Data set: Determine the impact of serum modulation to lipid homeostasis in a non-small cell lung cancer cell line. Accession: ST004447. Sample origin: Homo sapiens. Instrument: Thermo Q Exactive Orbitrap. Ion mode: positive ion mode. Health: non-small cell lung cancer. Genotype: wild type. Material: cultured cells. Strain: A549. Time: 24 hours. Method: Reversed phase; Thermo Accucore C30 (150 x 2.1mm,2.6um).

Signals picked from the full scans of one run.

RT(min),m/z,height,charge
20.02,802.688,3.2e5,1
20.02,847.706,2.3e5,-
20.02,672.699,1.7e5,-
20.02,802.662,1.2e5,-
20.02,766.616,1.2e5,-
20.02,807.687,1.2e5,-
20.03,844.721,5.1e5,1
20.03,757.654,4.9e5,1
20.03,825.174,1.4e5,-
20.03,769.692,1.2e5,-
20.04,796.620,6.1e5,1
20.04,829.735,5.7e5,1
20.04,843.692,4.7e5,1
20.04,755.644,4.2e5,1
20.04,851.638,4.0e5,1
20.04,763.672,3.2e5,1
20.04,810.682,3.1e5,1
20.04,770.603,2.7e5,-
20.04,836.165,2.3e5,-
20.04,781.660,2.2e5,1
20.04,832.661,1.2e5,-
20.04,833.748,1.1e5,-
20.05,839.679,1.0e6,1
20.05,903.654,2.2e5,-
20.05,767.683,1.5e5,-
20.05,849.713,1.4e5,-
20.06,893.625,3.0e5,1
20.06,620.597,1.9e5,-
20.06,765.602,1.5e5,-
20.06,920.645,1.4e5,-
20.07,785.673,2.3e5,1
20.07,783.669,2.1e5,-
20.07,846.703,1.6e5,-
20.07,712.609,1.4e5,-
20.07,782.570,1.3e5,-
20.07,680.611,1.1e5,-
20.07,824.652,1.1e6,1
20.07,686.574,1.1e6,1
20.07,800.654,5.2e5,-
20.07,579.581,3.1e5,1
20.07,786.637,1.5e5,-
20.07,904.659,1.3e5,-
20.07,470.259,1.2e5,-
20.07,837.172,1.1e5,-
20.08,664.591,4.1e5,1
20.08,702.548,1.7e5,-
20.08,332.320,1.2e5,-
20.09,800.617,4.1e5,1
20.09,836.709,2.0e5,1
20.09,709.651,1.7e5,-
20.10,832.697,5.7e5,1
20.10,826.681,4.7e5,-
20.11,475.414,2.6e5,-
20.11,1336.409,1.7e5,1
20.11,780.620,1.2e5,-
20.12,850.667,9.8e5,1
20.12,827.683,4.7e5,-
20.12,576.534,2.2e5,-
20.12,854.679,1.4e5,-
20.13,864.647,1.1e5,-
20.14,774.602,6.3e5,1
20.14,646.613,6.2e5,1
20.14,850.633,4.2e5,-
20.14,853.642,2.9e5,1
20.14,784.668,2.8e5,-
20.14,628.602,2.3e5,1
20.14,668.595,2.3e5,1
20.14,806.687,1.2e5,-
20.14,651.629,1.1e5,-
20.15,850.690,2.3e5,-
20.15,1352.349,1.9e5,1
20.15,853.700,1.6e5,1
20.15,857.712,1.4e5,-
20.15,807.736,1.4e5,-
20.15,804.682,1.3e5,-
20.15,918.693,1.1e5,-
20.16,844.669,9.0e5,-
20.16,777.611,4.1e5,1
20.16,828.687,3.1e5,-
20.16,892.679,2.8e5,1
20.16,852.673,1.7e5,-
20.16,899.702,1.6e5,-
20.16,1008.308,1.6e5,1
20.16,758.568,1.2e5,-
20.16,920.702,1.1e5,-
20.16,839.633,1.1e5,-
20.17,823.671,7.6e5,1
20.17,794.645,4.0e5,-
20.17,895.689,3.9e5,1
20.17,831.698,3.3e5,-
20.17,851.693,2.3e5,-
20.17,894.689,2.3e5,-
20.17,830.696,2.0e5,-
20.17,798.658,1.9e5,-
20.17,874.698,1.8e5,-
20.17,596.328,1.5e5,-
20.17,807.689,1.3e5,-
20.17,861.681,1.3e5,-
20.17,841.637,1.3e5,-
20.17,300.061,1.1e5,-
